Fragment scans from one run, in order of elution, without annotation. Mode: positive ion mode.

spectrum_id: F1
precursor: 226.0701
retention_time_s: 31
mz_array: [81.911,108.047,126.059,134.113,150.067,179.093,180.058,204.013,207.058,223.079]
intensity_array: [36.4,58.0,100.0,35.2,42.0,68.2,35.2,37.5,40.9,39.8]

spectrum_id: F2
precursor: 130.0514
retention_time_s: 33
mz_array: [84.046,84.082,84.960,85.027,97.009,99.046,102.974,106.029,113.065,130.050]
intensity_array: [23.2,13.0,5.9,6.2,7.1,9.5,9.2,8.3,6.4,100.0]

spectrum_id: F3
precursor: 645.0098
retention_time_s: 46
mz_array: [226.037,246.071,275.041,392.973,425.117,528.222,531.314,537.592,602.017,645.008]
intensity_array: [92.6,66.6,59.3,61.1,61.1,57.4,59.3,55.6,55.6,100.0]

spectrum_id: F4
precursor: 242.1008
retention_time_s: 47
mz_array: [141.059,151.123,191.057,195.116,195.153,199.781,215.135,224.109,225.124,242.102]
intensity_array: [21.6,18.0,19.8,19.8,24.0,21.0,18.0,17.4,17.4,100.0]

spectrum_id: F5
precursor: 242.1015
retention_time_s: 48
mz_array: [109.103,118.093,120.039,125.065,126.058,128.982,137.963,181.935,215.139,242.100]
intensity_array: [6.9,8.3,7.6,9.0,8.5,7.3,6.9,6.9,8.0,100.0]

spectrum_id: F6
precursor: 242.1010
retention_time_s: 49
mz_array: [89.057,120.080,141.105,177.107,193.064,202.018,209.130,216.060,239.043,242.101]
intensity_array: [5.1,4.2,4.3,4.2,4.2,4.2,4.3,5.2,6.3,100.0]

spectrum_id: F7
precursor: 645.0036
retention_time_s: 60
mz_array: [159.091,172.938,265.034,268.874,270.891,488.122,533.955,572.907,641.019,642.009]
intensity_array: [59.5,61.9,88.1,64.3,66.7,97.6,88.1,71.4,100.0,64.3]

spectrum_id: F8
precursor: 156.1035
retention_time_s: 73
mz_array: [79.023,128.069,131.975,133.976,136.942,138.971,156.102]
intensity_array: [15.8,6.2,10.1,5.3,4.4,5.7,100.0]

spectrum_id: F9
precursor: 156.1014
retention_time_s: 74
mz_array: [97.065,100.077,102.949,106.994,116.980,118.943,124.016,128.108,132.025,156.103]
intensity_array: [7.4,7.4,6.5,11.4,9.5,7.1,10.5,7.4,10.2,100.0]

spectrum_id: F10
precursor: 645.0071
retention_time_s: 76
mz_array: [85.027,414.024,416.277,449.906,452.065,495.984,540.166,592.085,602.026,645.008]
intensity_array: [35.3,34.1,35.3,45.9,30.6,30.6,32.9,54.1,42.4,100.0]

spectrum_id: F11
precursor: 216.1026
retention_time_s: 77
mz_array: [84.962,102.963,121.067,139.074,170.081,174.084,185.033,186.960,206.083,216.104]
intensity_array: [35.4,60.0,55.4,55.4,49.2,50.8,47.7,53.9,64.6,100.0]

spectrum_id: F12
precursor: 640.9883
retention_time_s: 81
mz_array: [148.041,194.968,286.048,336.935,390.833,426.974,507.070,562.022,562.108,562.974]
intensity_array: [74.4,53.9,61.6,100.0,61.6,59.0,84.6,66.7,59.0,61.6]

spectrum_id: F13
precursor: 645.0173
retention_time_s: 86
mz_array: [188.852,192.935,328.946,376.027,490.891,496.147,549.115,588.873,597.072,645.014]
intensity_array: [49.3,34.2,41.1,43.8,37.0,45.2,42.5,35.6,46.6,100.0]

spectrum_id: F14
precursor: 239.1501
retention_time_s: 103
mz_array: [89.061,90.063,107.072,133.086,134.088,141.956,151.098,177.114,195.118,239.151]
intensity_array: [100.0,4.3,7.3,62.7,7.5,3.4,12.0,15.3,5.7,95.5]

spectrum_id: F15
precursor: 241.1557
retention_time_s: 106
mz_array: [89.061,90.065,133.087,134.090,177.105,178.114,179.122,196.126,220.030,239.145]
intensity_array: [99.3,46.7,100.0,95.0,8.5,21.8,8.0,19.5,8.2,21.8]

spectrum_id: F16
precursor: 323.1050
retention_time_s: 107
mz_array: [181.037,198.089,207.057,233.069,251.086,258.033,277.097,278.102,295.085,295.112]
intensity_array: [8.8,6.5,22.0,8.5,38.7,6.5,100.0,20.8,6.8,20.3]

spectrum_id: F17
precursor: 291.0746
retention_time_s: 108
mz_array: [133.013,195.107,207.040,221.067,231.092,248.004,265.106,276.989,289.091,291.076]
intensity_array: [8.9,10.4,10.4,12.5,22.6,10.1,10.7,9.5,67.6,100.0]

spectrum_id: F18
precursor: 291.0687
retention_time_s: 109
mz_array: [120.941,178.045,195.058,203.026,221.072,231.086,239.087,251.083,265.100,289.090]
intensity_array: [10.9,9.7,12.0,15.8,21.1,24.3,10.9,9.7,10.6,100.0]

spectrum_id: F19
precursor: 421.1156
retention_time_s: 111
mz_array: [149.133,195.118,223.109,229.117,247.151,374.860,375.209,385.121,403.174,421.114]
intensity_array: [8.2,6.8,7.2,7.5,6.8,7.2,7.5,7.0,7.0,100.0]

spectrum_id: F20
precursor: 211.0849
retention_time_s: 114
mz_array: [96.047,149.111,154.061,166.101,167.075,192.104,193.090,195.124,196.056,211.083]
intensity_array: [22.3,6.4,8.4,8.4,11.5,7.1,9.5,14.8,6.4,100.0]

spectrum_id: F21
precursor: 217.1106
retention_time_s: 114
mz_array: [81.069,93.071,109.065,126.973,157.016,160.030,184.929,210.151,211.140,217.108]
intensity_array: [8.2,12.1,6.1,6.6,7.4,6.1,9.2,7.1,6.1,100.0]

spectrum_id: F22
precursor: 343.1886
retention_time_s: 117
mz_array: [82.039,126.076,133.103,158.110,168.105,181.111,246.150,307.018,341.216,343.186]
intensity_array: [8.5,12.9,13.1,12.4,9.0,12.4,9.3,8.2,7.7,100.0]

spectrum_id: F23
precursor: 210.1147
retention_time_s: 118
mz_array: [81.015,103.077,136.097,149.076,162.943,162.977,174.078,191.968,192.067,210.113]
intensity_array: [6.7,12.0,10.0,7.6,14.1,9.4,10.0,7.6,9.7,100.0]

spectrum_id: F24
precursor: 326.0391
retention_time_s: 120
mz_array: [87.047,159.068,165.112,174.059,225.130,233.036,260.028,280.004,308.028,326.039]
intensity_array: [10.4,10.4,11.2,10.9,19.6,21.6,19.1,13.5,26.7,100.0]

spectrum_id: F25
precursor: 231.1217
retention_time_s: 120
mz_array: [129.065,159.094,173.076,186.091,187.063,194.107,197.041,213.098,222.059,231.122]
intensity_array: [9.9,7.6,7.1,9.6,8.7,8.3,8.9,9.4,8.3,100.0]

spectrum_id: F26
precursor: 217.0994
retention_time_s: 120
mz_array: [127.027,131.009,136.074,144.082,145.082,154.096,165.006,175.075,185.094,193.004]
intensity_array: [12.4,10.2,11.3,100.0,24.1,8.3,11.7,9.4,12.8,13.5]

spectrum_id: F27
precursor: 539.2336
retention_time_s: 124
mz_array: [83.047,145.071,244.115,252.052,252.101,319.084,357.772,426.224,521.232,539.236]
intensity_array: [8.6,8.9,8.1,8.4,8.1,9.2,9.4,9.2,8.6,100.0]

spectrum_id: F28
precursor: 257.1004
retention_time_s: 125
mz_array: [177.114,181.102,206.048,207.056,221.127,232.923,238.128,239.147,244.021,257.104]
intensity_array: [10.0,10.7,11.0,13.2,13.2,13.5,12.2,25.7,10.3,100.0]

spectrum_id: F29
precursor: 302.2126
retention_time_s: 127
mz_array: [89.060,133.087,134.090,177.114,178.119,195.122,239.150,283.176,284.178,285.178]
intensity_array: [31.8,28.1,3.7,16.8,2.2,2.8,4.1,100.0,24.2,3.7]

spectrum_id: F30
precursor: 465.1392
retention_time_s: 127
mz_array: [208.111,214.899,218.104,219.091,240.059,245.073,313.160,365.205,462.731,465.136]
intensity_array: [7.6,9.1,7.8,8.1,10.9,7.3,10.9,9.9,7.8,100.0]

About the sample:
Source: Homo sapiens
Mass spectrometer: maXis
Study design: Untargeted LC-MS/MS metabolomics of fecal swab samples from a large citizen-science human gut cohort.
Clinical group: healthy
Material: feces
Extract: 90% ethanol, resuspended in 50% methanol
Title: AmericanGut3K dataset
Keywords: Fecal
